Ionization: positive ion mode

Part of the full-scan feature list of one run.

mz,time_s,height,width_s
109.971,739,1.1e1,8
156.990,739,9.1e0,9
140.951,740,1.7e1,9
484.377,741,1.0e1,10
211.431,741,7.3e0,8
114.964,742,1.2e1,14
100.087,742,6.4e0,9
542.424,742,3.0e0,7
185.928,743,1.3e1,28
108.514,743,7.1e0,15
293.888,745,1.5e1,10
135.973,745,1.3e1,6
128.032,745,7.1e0,15
144.972,746,9.1e0,7
184.924,747,1.3e1,9
411.092,748,1.2e1,5
281.050,748,1.1e1,8
181.929,748,8.2e0,12
102.011,749,6.1e0,5
121.956,749,5.1e0,10
245.881,750,2.0e1,18
355.072,750,1.8e1,6
284.919,750,7.1e0,8
280.167,750,6.1e0,5
119.959,751,1.3e1,5
244.891,751,8.1e0,9
109.968,752,1.0e1,8
223.013,752,8.7e0,9
110.014,752,5.1e0,10
158.961,753,2.0e1,16
149.938,753,1.1e1,10
383.080,753,8.1e0,9
128.955,754,6.1e0,12
181.925,755,1.1e1,10
112.962,755,1.0e1,7
179.074,756,1.1e1,9
223.985,756,7.1e0,10
144.967,757,7.1e0,11
215.891,757,5.1e0,7
396.335,758,6.1e0,9
124.964,760,9.1e0,10
187.929,761,1.2e1,13
108.964,761,6.1e0,9
109.972,761,6.1e0,8
291.890,762,1.9e1,5
250.864,762,1.6e1,6
512.419,762,8.1e0,16
468.364,762,6.1e0,11
244.888,762,5.1e0,7
112.518,764,1.0e1,7
102.129,764,6.1e0,9
135.972,765,1.6e1,26
113.015,765,1.1e1,6
106.908,765,4.1e0,10
187.924,766,1.6e1,9
102.506,766,1.3e1,28
153.961,766,1.3e1,12
103.961,766,7.1e0,12
100.863,766,4.1e0,6
159.968,766,3.0e0,7
241.886,767,1.5e1,35
156.993,767,9.1e0,8
252.859,768,1.5e1,8
119.958,768,9.1e0,7
184.925,769,1.3e1,10
313.905,769,1.0e1,6
102.091,769,8.1e0,9
702.550,769,7.1e0,9
109.969,769,6.1e0,8
100.961,770,1.9e1,11
111.522,770,1.3e1,10
128.034,770,7.9e0,7
392.285,770,4.1e0,7
484.396,771,8.1e0,8
158.964,772,1.4e1,12
142.996,773,2.1e1,22
223.992,773,1.5e1,9
149.934,774,1.4e1,13
135.974,774,1.3e1,7
118.965,774,5.1e0,15
293.882,775,1.4e1,10
112.521,775,1.2e1,6
313.910,775,1.1e1,13
181.928,775,7.1e0,9
634.457,777,1.3e1,4
100.086,777,6.3e0,7
279.152,777,4.1e0,5
108.516,778,1.3e1,37
153.129,779,8.8e0,17
102.005,779,5.1e0,11
101.069,781,1.5e1,9
184.933,781,1.5e1,9
591.435,781,6.1e0,9
302.891,781,5.1e0,6
281.253,781,5.1e0,6
101.073,782,2.1e1,19
679.480,782,1.1e1,8
528.398,782,5.6e0,6
834.609,782,5.1e0,7
187.926,783,1.4e1,11
183.924,783,5.1e0,11
174.956,783,4.1e0,8
245.877,784,1.4e1,6
590.420,784,1.3e1,12
702.538,785,9.3e0,6
109.969,785,5.1e0,15
137.966,786,2.0e1,32
284.908,786,8.6e0,9
163.974,786,6.1e0,9
154.965,787,9.2e0,6
116.971,787,7.3e0,11
295.892,787,7.1e0,8
135.970,788,2.1e1,10
142.987,788,1.6e1,11
546.399,788,1.0e1,12
146.963,788,8.1e0,13
118.960,788,6.1e0,12
187.993,788,5.1e0,10
100.335,788,4.1e0,7
114.963,789,1.4e1,10
790.596,789,6.1e0,10
149.027,790,1.4e1,13
141.985,790,1.3e1,7
556.452,791,4.1e0,7
703.523,792,6.1e0,8
254.866,792,5.1e0,8
102.136,793,5.1e0,9
291.888,794,1.3e1,5
114.957,794,1.1e1,10
171.150,794,9.1e0,16
102.098,794,8.1e0,11
156.990,795,1.1e1,6
116.953,795,8.1e0,6
100.958,796,1.7e1,12
100.163,796,4.1e0,8
391.284,797,1.3e1,11
103.962,797,1.1e1,18
153.958,797,8.1e0,19
181.928,797,8.1e0,11
256.911,797,5.1e0,6
297.081,798,1.5e1,5
113.015,798,1.1e1,15
779.565,799,1.3e1,8
109.968,799,5.1e0,10
153.125,800,1.0e1,13
112.516,800,8.1e0,12
245.882,801,1.7e1,14
244.891,801,8.1e0,12
500.306,801,7.1e0,11
482.401,801,6.1e0,6
250.867,802,1.5e1,11
149.028,802,7.6e0,5
747.562,803,1.2e1,6
284.911,803,1.0e1,9
146.958,803,6.1e0,5
297.085,804,1.3e1,9
149.023,804,7.1e0,17
100.401,804,4.1e0,7
141.989,805,1.8e1,14
111.521,805,1.6e1,11
570.453,805,1.3e1,10
147.941,805,1.3e1,8
655.279,805,1.2e1,17
179.069,805,6.2e0,14
183.966,806,9.1e0,20
410.360,806,5.1e0,6
526.429,807,1.2e1,16
181.925,807,1.0e1,7
116.961,807,8.1e0,11
281.048,807,5.1e0,9
189.931,807,4.1e0,8
135.971,808,1.8e1,19
102.969,808,4.3e0,15
110.977,808,3.0e0,7
100.961,809,1.6e1,14
119.961,809,1.2e1,7
144.963,809,5.2e0,7
178.998,809,3.0e0,9
100.462,810,4.1e0,5
142.991,811,2.0e1,30
102.095,811,7.0e0,9
137.963,812,1.2e1,5
124.965,812,7.1e0,14
102.964,812,6.1e0,11
187.925,813,1.6e1,29
102.507,813,1.4e1,33
747.576,813,1.4e1,4
713.454,814,1.2e1,8
172.986,814,8.5e0,13
153.963,814,5.1e0,5
108.908,814,4.1e0,8
223.988,815,1.8e1,19
156.994,815,1.2e1,16
707.514,815,4.1e0,6
184.927,816,9.1e0,16
102.011,816,8.1e0,7
149.930,818,1.1e1,13
250.865,819,1.4e1,16
252.858,819,1.3e1,10
119.956,819,6.4e0,7
153.957,819,5.1e0,8
674.441,819,4.5e0,10
753.513,820,1.4e1,6
826.520,820,6.1e0,5
487.296,820,5.1e0,6
241.883,821,1.0e1,17
616.488,821,6.1e0,8
834.615,822,1.3e1,10
113.015,822,7.1e0,9
111.521,823,1.9e1,13
780.548,823,1.8e1,12
512.424,823,1.5e1,9
158.968,823,1.3e1,13
112.971,823,7.1e0,7
792.597,823,5.1e0,7
189.927,823,3.0e0,8
183.961,826,9.2e0,5
103.965,826,8.1e0,8
286.903,826,5.1e0,11
454.377,826,5.0e0,12
438.390,827,1.4e1,7
297.076,827,1.3e1,8
660.546,827,7.1e0,10
729.538,828,1.4e1,11
108.515,828,9.9e0,10
628.499,828,8.1e0,13
102.094,828,6.1e0,6
185.991,828,6.1e0,7
144.982,829,1.2e1,4
291.891,831,1.4e1,8
149.936,831,1.2e1,14
496.417,831,8.1e0,15
124.965,831,7.1e0,11
116.968,831,6.2e0,10
468.389,831,5.1e0,8
118.964,831,5.1e0,12
713.463,832,1.8e1,13
252.855,832,9.1e0,9
281.055,832,7.1e0,13
102.506,833,1.3e1,9
137.964,833,1.1e1,19
283.259,833,1.0e1,8
181.927,833,1.0e1,11
158.962,833,9.1e0,8
100.405,833,7.1e0,9
642.503,834,7.1e0,14
184.921,834,6.1e0,11
100.149,835,4.1e0,6
554.449,836,8.1e0,4
114.956,836,7.2e0,12
780.546,837,2.1e1,7
135.971,837,1.4e1,12
646.383,837,1.4e1,13
655.284,838,1.7e1,4
137.970,838,9.1e0,14
528.408,838,7.1e0,16
571.465,839,2.0e1,15
791.609,840,1.6e1,13
142.991,840,9.6e0,6
100.318,840,4.1e0,9
421.350,841,9.1e0,9
791.570,842,8.1e0,9
527.432,843,1.7e1,12
498.176,843,1.2e1,4
422.370,843,1.0e1,5
171.148,843,5.1e0,6
281.047,844,2.1e1,7
352.321,844,1.2e1,5
483.412,844,1.1e1,6
102.094,844,1.1e1,7
686.553,844,9.1e0,7
133.927,844,5.1e0,9
244.881,846,1.1e1,7
717.574,846,1.0e1,9
153.129,846,9.8e0,11
736.455,846,5.1e0,8
100.659,846,4.1e0,15
716.553,847,1.5e1,11
685.501,847,1.3e1,9
281.056,847,1.3e1,9
496.403,847,1.0e1,7
142.990,848,1.6e1,6
250.865,848,1.5e1,15
252.857,848,1.0e1,6
628.491,849,1.3e1,9
149.932,849,1.3e1,5
187.925,849,1.0e1,7
112.964,849,6.1e0,6
189.928,849,5.1e0,13
186.984,852,2.0e1,15
172.989,852,1.1e1,10
119.962,852,6.1e0,9
161.978,852,4.8e0,15
541.450,852,4.1e0,12
335.150,852,3.0e0,8
554.462,853,9.1e0,6
716.195,853,4.1e0,5
223.995,854,1.7e1,15
135.968,854,1.4e1,6
597.469,854,1.1e1,10
100.962,855,1.6e1,10
754.501,855,1.1e1,10
137.966,855,7.1e0,10
171.154,855,6.1e0,16
139.992,856,1.9e1,6
108.516,856,1.1e1,10
102.508,856,1.0e1,11
102.955,856,5.1e0,11
154.969,856,4.1e0,7
703.550,857,1.3e1,6
174.964,857,6.1e0,17
452.400,858,1.8e1,6
628.506,858,7.1e0,9
465.379,859,1.1e1,8
183.962,860,1.3e1,7
179.072,860,9.1e0,12
655.276,860,6.1e0,11
283.263,861,1.2e1,11
754.522,861,1.0e1,7
102.008,861,5.1e0,8
408.368,862,1.9e1,9
100.958,862,1.5e1,7
187.922,862,1.1e1,8
660.511,862,1.1e1,6
112.518,862,9.1e0,8
156.992,862,7.1e0,17
113.013,862,7.1e0,6
364.343,863,1.2e1,8
747.566,863,1.1e1,6
142.994,863,1.0e1,10
458.425,863,9.1e0,9
153.127,863,8.1e0,11
659.521,864,1.4e1,9
244.889,864,7.1e0,11
781.541,865,7.1e0,5
754.498,866,9.1e0,13
137.963,866,4.1e0,8
139.989,867,2.1e1,13
646.381,867,1.3e1,6
135.975,867,1.1e1,5
339.351,867,5.1e0,7
780.541,868,1.9e1,11
367.194,868,1.7e1,5
128.031,868,6.1e0,10
201.979,868,5.1e0,10
281.053,869,1.1e1,8
338.341,870,1.3e1,8
927.254,870,8.1e0,11
133.979,871,1.7e1,7
703.554,871,1.4e1,8
144.987,871,8.1e0,12
717.561,871,7.1e0,8
170.097,872,6.1e0,11
244.878,872,5.1e0,8
111.519,873,1.0e1,6
726.433,873,8.1e0,18
410.348,874,6.2e0,10
267.277,875,6.1e0,9
449.359,875,4.1e0,8
153.132,876,1.0e1,8
108.517,876,8.1e0,5
250.862,877,9.1e0,12
673.427,878,1.9e1,16
780.553,878,1.8e1,8
438.376,878,1.3e1,10
408.357,878,1.2e1,6
391.286,879,2.0e1,22
790.595,879,5.1e0,7
135.974,880,8.1e0,10
181.924,882,6.1e0,12
112.971,882,6.1e0,7
113.962,883,1.8e1,13
659.510,883,1.0e1,12
103.962,883,7.1e0,14
185.920,883,7.1e0,5
440.364,884,1.0e1,11
223.988,885,1.4e1,7
713.461,886,1.5e1,6
391.821,886,5.1e0,8
128.033,887,8.1e0,10
572.446,887,7.1e0,9
271.286,888,2.1e1,5
101.375,888,3.0e0,6
496.424,889,9.1e0,5
408.365,890,1.1e1,6
170.100,890,8.1e0,15
185.932,890,6.1e0,12
141.957,891,1.3e1,10
102.127,891,6.1e0,10
572.434,891,5.1e0,8
149.021,892,1.1e1,6
686.409,892,9.9e0,7
153.128,892,8.1e0,19
144.987,893,4.1e0,7
702.530,894,1.7e1,8
147.935,894,1.6e1,10
703.547,894,7.1e0,11
141.962,895,1.6e1,11
186.982,895,1.3e1,7
183.963,895,1.1e1,14
